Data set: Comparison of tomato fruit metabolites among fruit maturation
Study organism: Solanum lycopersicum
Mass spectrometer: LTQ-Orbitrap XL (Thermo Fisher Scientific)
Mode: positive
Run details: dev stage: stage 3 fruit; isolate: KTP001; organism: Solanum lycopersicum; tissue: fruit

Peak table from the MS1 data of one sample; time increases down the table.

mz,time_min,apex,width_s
127.039,4.11,4.5e5,16
102.091,4.14,1.0e6,15
102.091,4.25,9.6e5,8
132.102,4.36,6.6e5,26
102.091,4.41,1.0e6,20
130.050,4.44,9.1e5,18
127.039,4.44,4.1e5,15
102.091,4.80,9.7e5,17
382.171,4.92,3.7e5,22
220.118,4.92,3.6e5,20
145.050,4.94,4.2e5,9
132.102,5.00,4.2e5,79
102.055,5.00,3.4e5,39
102.091,5.03,1.1e6,24
193.134,5.26,5.1e5,17
145.050,5.29,3.9e5,51
102.091,5.34,1.0e6,32
130.050,5.40,8.7e5,9
188.071,5.49,1.1e6,5
130.050,5.55,8.8e5,22
102.091,5.62,8.7e5,7
102.091,5.66,9.3e5,5
205.100,5.68,6.3e5,4
284.197,5.70,6.7e5,42
205.097,5.74,2.5e7,19
188.071,5.74,2.2e7,14
409.187,5.74,1.3e6,15
146.060,5.74,8.0e5,19
188.071,5.83,1.9e7,6
205.101,5.85,4.8e5,14
102.091,5.94,1.0e6,11
188.071,5.98,3.3e6,7
130.050,6.07,8.8e5,37
145.050,6.09,3.6e5,62
446.250,6.17,3.5e5,20
251.139,6.23,3.7e6,17
240.171,6.33,4.2e5,13
102.091,6.36,1.1e6,22
130.050,6.50,8.0e5,6
102.091,6.53,1.1e6,26
102.091,6.58,9.6e5,10
145.084,6.60,6.6e5,8
161.107,6.67,3.5e6,12
145.084,6.67,9.8e5,17
130.050,6.67,8.8e5,14
144.081,6.71,9.6e6,14
161.107,6.71,3.2e6,10
102.091,6.82,1.0e6,5
144.081,6.86,4.5e6,7
265.155,6.88,8.9e5,18
298.097,6.93,4.6e5,12
145.050,7.01,3.5e5,21
102.091,7.04,1.2e6,18
254.186,7.18,6.1e5,16
102.091,7.21,1.2e6,9
130.050,7.27,9.0e5,23
102.091,7.51,1.2e6,20
295.129,7.60,4.4e5,16
416.239,7.68,6.5e5,20
130.050,7.80,8.2e5,19
102.091,7.86,1.1e6,18
346.150,7.86,4.1e5,16
145.050,7.89,3.4e5,48
235.144,7.92,4.0e5,18
372.213,7.92,3.5e5,12
102.091,8.31,1.1e6,7
102.091,8.37,1.2e6,16
130.050,8.37,7.6e5,11
171.149,8.37,4.1e5,286
195.088,8.37,3.7e5,2204
210.160,8.72,4.2e5,13
265.143,8.75,9.8e5,14
462.233,8.75,5.5e5,14
427.196,8.75,4.7e5,14
445.207,8.75,4.6e5,14
102.091,8.80,1.1e6,6
344.134,8.85,4.2e6,18
165.055,8.85,5.5e5,18
102.091,8.98,1.1e6,10
130.050,9.07,8.0e5,20
102.091,9.43,1.3e6,7
265.155,9.56,3.4e6,13
102.091,9.62,1.3e6,24
165.055,9.73,3.4e5,16
406.164,9.79,3.9e5,48
102.091,9.85,1.2e6,12
163.039,9.91,6.4e5,11
163.039,10.02,1.7e6,10
130.050,10.02,7.0e5,7
209.117,10.05,1.4e6,14
406.207,10.05,7.7e5,14
102.091,10.08,1.2e6,23
163.039,10.19,2.4e6,8
420.186,10.26,1.0e6,12
130.050,10.29,7.1e5,20
355.102,10.31,1.1e7,18
372.129,10.31,8.4e5,14
163.039,10.34,3.8e6,12
102.091,10.39,1.1e6,14
130.050,10.50,7.2e5,17
102.091,10.61,1.3e6,12
102.091,10.71,1.2e6,11
130.050,10.83,7.6e5,23
102.091,10.88,1.3e6,20
276.180,11.04,3.5e5,13
102.091,11.19,1.1e6,11
168.654,11.22,5.0e5,14
177.167,11.22,4.1e5,12
387.201,11.22,4.0e5,18
102.091,11.30,1.2e6,14
355.102,11.36,5.4e5,14
406.207,11.42,5.7e5,22
227.128,11.45,8.8e5,15
130.050,11.48,7.2e5,27
102.091,11.78,9.9e5,11
102.091,11.84,1.3e6,7
130.050,11.87,7.5e5,32
102.091,11.90,1.2e6,7
102.091,11.99,1.3e6,11
171.149,12.15,4.0e5,152
540.229,12.18,3.7e5,11
102.091,12.24,1.3e6,25
219.149,12.35,5.4e5,14
307.176,12.38,6.6e5,12
130.050,12.41,7.0e5,18
712.230,12.47,3.5e5,12
668.240,12.71,3.5e5,14
102.091,12.73,1.3e6,27
434.202,12.73,7.2e5,11
339.107,12.88,4.1e5,15
102.091,12.95,1.3e6,34
130.050,13.07,7.6e5,29
130.050,13.46,6.7e5,20
102.091,13.58,1.2e6,16
102.091,13.76,1.4e6,11
102.091,14.06,1.3e6,9
102.091,14.12,1.4e6,18
102.091,14.21,1.3e6,7
456.186,14.42,4.7e5,13
473.213,14.42,4.4e5,13
102.091,14.51,1.3e6,16
130.050,14.51,6.3e5,5
130.050,14.60,6.6e5,14
102.091,14.66,1.2e6,10
171.149,14.66,4.4e5,312
291.098,14.74,1.4e6,15
130.050,14.74,6.3e5,21
102.091,14.77,1.3e6,21
430.255,14.80,3.5e5,12
189.127,14.86,4.2e5,5
189.127,14.95,9.5e5,9
225.148,14.95,4.5e5,11
490.228,14.98,9.6e5,11
420.223,14.98,6.3e5,20
258.170,14.98,5.6e5,20
130.050,15.04,5.6e5,7
102.091,15.07,1.3e6,7
102.091,15.16,1.4e6,13
473.202,15.19,7.7e5,13
130.050,15.22,6.5e5,14
268.202,15.34,1.0e6,12
130.050,15.40,6.4e5,10
102.091,15.43,1.4e6,9
102.091,15.64,1.3e6,15
102.091,15.70,1.2e6,11
130.050,15.82,6.2e5,31
102.091,16.00,1.3e6,19
268.202,16.14,2.9e6,12
102.091,16.19,1.3e6,17
102.091,16.31,1.3e6,9
130.050,16.37,6.1e5,9
695.365,16.60,1.5e6,10
743.203,16.63,3.3e6,10
130.050,16.63,6.1e5,14
611.161,16.63,6.0e5,10
102.091,16.72,1.3e6,11
130.050,16.72,6.0e5,18
102.091,16.87,1.4e6,9
400.244,16.87,1.3e6,14
102.091,16.93,1.2e6,7
102.091,17.02,1.4e6,7
102.091,17.17,1.3e6,23
130.050,17.17,6.1e5,14
303.050,17.55,8.7e5,12
611.160,17.58,5.0e6,12
465.103,17.58,4.6e5,10
102.091,17.61,1.3e6,10
102.091,17.66,1.3e6,12
130.050,17.90,6.2e5,14
102.091,17.93,1.3e6,16
102.091,18.23,1.3e6,14
236.184,18.38,5.1e5,845
102.091,18.41,1.3e6,13
102.091,18.54,1.3e6,9
102.091,18.60,1.4e6,5
130.050,18.60,6.4e5,36
102.091,18.69,1.3e6,14
102.091,18.96,1.4e6,11
171.149,18.99,4.2e5,109
102.091,19.02,1.3e6,22
